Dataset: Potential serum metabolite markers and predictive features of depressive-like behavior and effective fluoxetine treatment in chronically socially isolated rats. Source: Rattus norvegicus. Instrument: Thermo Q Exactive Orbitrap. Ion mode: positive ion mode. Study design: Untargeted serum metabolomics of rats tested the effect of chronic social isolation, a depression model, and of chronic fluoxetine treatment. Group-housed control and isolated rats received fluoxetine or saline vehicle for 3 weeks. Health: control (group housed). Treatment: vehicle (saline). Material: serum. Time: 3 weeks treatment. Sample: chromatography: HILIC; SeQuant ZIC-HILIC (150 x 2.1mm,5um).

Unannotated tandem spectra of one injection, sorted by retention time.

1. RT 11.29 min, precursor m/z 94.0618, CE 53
[
94.0624(100);
54.0345(45);
77.7803(24);
61.6971(22);
57.1629(20)
]

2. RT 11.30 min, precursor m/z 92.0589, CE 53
[
52.0187(100);
86.5286(78);
67.7425(59);
84.0475(56)
]

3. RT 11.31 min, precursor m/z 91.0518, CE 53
[
91.0534(100);
69.6237(95);
57.6065(81)
]

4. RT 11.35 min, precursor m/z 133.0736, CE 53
[
91.0585(100);
90.0553(56);
88.0589(5);
87.0556(3);
115.0701(3);
116.0541(2);
88.0827(2);
88.0527(1);
72.0558(1)
]

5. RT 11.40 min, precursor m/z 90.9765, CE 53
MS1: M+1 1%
[
62.9821(100);
90.9769(35);
83.1900(18);
72.4305(17);
55.3751(14)
]

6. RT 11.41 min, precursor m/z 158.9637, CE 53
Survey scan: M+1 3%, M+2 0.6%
[
90.9770(100);
72.0810(17);
55.0548(7);
90.1464(5);
129.4178(5);
87.4211(4);
147.6586(4);
67.4189(4);
83.2576(4);
58.8279(4);
77.7052(4);
53.6952(3)
]

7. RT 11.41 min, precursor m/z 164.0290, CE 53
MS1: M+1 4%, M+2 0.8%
[
62.9822(100);
120.0038(46);
164.0298(30);
91.9517(6);
149.8609(4)
]

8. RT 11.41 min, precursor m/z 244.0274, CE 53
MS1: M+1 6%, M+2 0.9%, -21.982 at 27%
[
176.0412(100);
134.0193(62);
86.9932(14);
62.9821(9);
158.0307(9);
143.0075(2);
76.0350(2);
73.9871(2)
]

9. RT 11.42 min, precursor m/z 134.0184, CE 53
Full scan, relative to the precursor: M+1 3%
[
92.0594(100);
91.0585(19);
134.0194(6);
81.1067(3);
61.0916(3);
56.9545(3)
]

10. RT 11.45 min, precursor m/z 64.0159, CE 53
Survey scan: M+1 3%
[
60.9619(100);
61.4757(99)
]

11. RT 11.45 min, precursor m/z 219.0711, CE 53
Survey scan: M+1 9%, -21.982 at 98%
[
219.0725(100);
62.9822(16);
154.8301(8);
71.9818(6)
]

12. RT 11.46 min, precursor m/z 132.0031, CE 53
[
90.0553(100);
87.0556(5);
114.0666(3);
115.0508(2);
87.0793(1);
90.9770(1);
72.0558(1)
]

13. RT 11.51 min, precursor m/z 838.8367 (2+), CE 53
[
702.8660(100);
158.9647(74);
226.9521(53);
566.8905(35);
770.8534(33);
838.8412(29);
634.8784(20);
430.9142(17);
498.9023(6);
1042.8025(6);
1178.7865(6);
362.9264(5);
1110.7883(4);
906.8278(4);
1314.7507(4);
974.8177(4);
1246.7698(3);
1382.7329(1)
]

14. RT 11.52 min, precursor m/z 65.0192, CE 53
[
62.9555(100);
58.2579(98);
57.2624(93);
60.3788(90);
62.7483(88);
58.3829(86);
59.5435(85);
60.5713(84);
60.4733(83);
50.2274(83);
60.8069(81);
53.8914(81);
55.0495(80);
57.3556(80);
61.4332(79);
54.7675(79);
53.0532(76);
50.9246(72)
]

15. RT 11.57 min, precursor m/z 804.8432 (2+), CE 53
[
226.9522(100);
158.9646(77);
1110.7937(28);
770.8497(24);
1042.8063(24);
906.8289(23);
430.9142(22);
838.8412(21);
702.8647(20);
974.8152(19);
362.9275(18);
1246.7686(17);
1178.7850(15);
566.8881(15);
634.8779(14);
498.9009(11);
1314.7524(5);
1382.7461(5)
]

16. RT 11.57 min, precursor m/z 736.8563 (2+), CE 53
[
226.9523(100);
158.9646(100);
430.9149(32);
770.8501(31);
702.8670(22);
906.8290(22);
838.8420(21);
974.8211(21);
566.8909(20);
634.8798(17);
498.9040(17);
1110.7810(16);
362.9263(16);
1042.7911(10);
1178.7633(4);
1246.7367(4);
1238.2958(3);
428.4161(3)
]

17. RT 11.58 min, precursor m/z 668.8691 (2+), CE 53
[
158.9647(100);
226.9521(83);
430.9164(32);
702.8685(30);
838.8405(28);
770.8483(21);
566.8891(18);
362.9270(17);
634.8765(14);
906.8224(14);
498.9037(13);
974.8105(12);
772.1003(5);
839.8464(5);
343.7989(5);
723.3416(5);
414.2722(5);
603.3978(4)
]

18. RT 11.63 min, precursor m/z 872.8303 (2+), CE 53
[
226.9522(100);
158.9646(62);
1246.7646(18);
1042.8094(18);
1314.7437(17);
1110.7950(16);
430.9146(16);
906.8304(16);
1178.7826(15);
702.8667(13);
838.8378(13);
1382.7372(12);
974.8091(11);
362.9293(11);
770.8570(10);
498.9034(8);
566.8903(7);
634.8817(7)
]

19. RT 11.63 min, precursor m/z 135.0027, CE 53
[
103.8000(100);
64.1139(99);
86.9697(78);
53.7123(76);
51.1849(70)
]

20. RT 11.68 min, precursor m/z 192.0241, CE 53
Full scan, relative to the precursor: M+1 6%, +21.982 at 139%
[
192.0248(100);
62.9822(43);
174.9983(32);
174.0141(30);
187.0118(26);
128.0857(24);
90.8650(20);
62.0011(19);
61.9975(17)
]

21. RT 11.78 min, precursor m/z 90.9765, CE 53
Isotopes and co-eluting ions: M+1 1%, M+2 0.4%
[
62.9822(100);
50.6624(74);
53.5142(59);
73.1658(58);
71.6977(56);
75.7296(54);
71.1464(52)
]

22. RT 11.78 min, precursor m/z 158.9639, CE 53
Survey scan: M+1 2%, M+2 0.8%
[
90.9770(100);
72.0810(32);
92.9816(9);
119.6920(8);
72.7104(8);
54.0926(7)
]

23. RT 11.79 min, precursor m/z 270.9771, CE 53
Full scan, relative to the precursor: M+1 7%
[
135.0034(100);
91.9503(18);
202.0822(11);
55.8186(10);
181.7471(10);
239.6649(9);
81.4133(9);
100.3125(9);
173.6628(9);
54.1953(8);
61.2892(7)
]

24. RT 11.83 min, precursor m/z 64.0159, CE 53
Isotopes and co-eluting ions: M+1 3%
[
59.7339(100);
50.9616(88)
]

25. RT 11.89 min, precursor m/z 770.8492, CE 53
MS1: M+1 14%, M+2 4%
[
90.9770(100);
158.9644(28);
498.9043(13);
634.8768(13);
566.8890(11);
430.9139(7);
362.9262(4);
702.8646(4);
226.9526(4);
654.9807(2);
62.9820(2);
83.1008(2)
]

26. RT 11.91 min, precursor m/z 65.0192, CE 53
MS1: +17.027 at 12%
[
52.5225(100)
]

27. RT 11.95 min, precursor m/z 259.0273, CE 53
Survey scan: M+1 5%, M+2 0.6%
[
191.0408(100);
173.0304(9);
62.9821(5);
91.9495(3);
90.0261(2);
62.8834(2);
80.9967(1)
]

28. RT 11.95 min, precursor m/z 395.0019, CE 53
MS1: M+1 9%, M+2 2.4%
[
191.0409(100);
327.0157(31);
173.0298(10);
259.0280(5);
62.9822(4);
202.0947(2);
281.0111(2);
197.9193(2);
116.0174(2);
290.0638(2);
378.8199(2);
272.2208(2);
66.0925(2);
148.9767(1);
94.1214(1)
]

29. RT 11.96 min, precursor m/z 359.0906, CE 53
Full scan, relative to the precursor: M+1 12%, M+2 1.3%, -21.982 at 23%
[
191.0409(100);
359.0923(46);
173.0303(13);
62.9821(6)
]

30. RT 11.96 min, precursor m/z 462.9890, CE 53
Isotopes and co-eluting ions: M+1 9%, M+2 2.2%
[
191.0408(100);
327.0155(48);
173.0307(12);
62.9821(6);
382.0652(3);
393.3910(2);
210.0025(2);
79.0300(2)
]
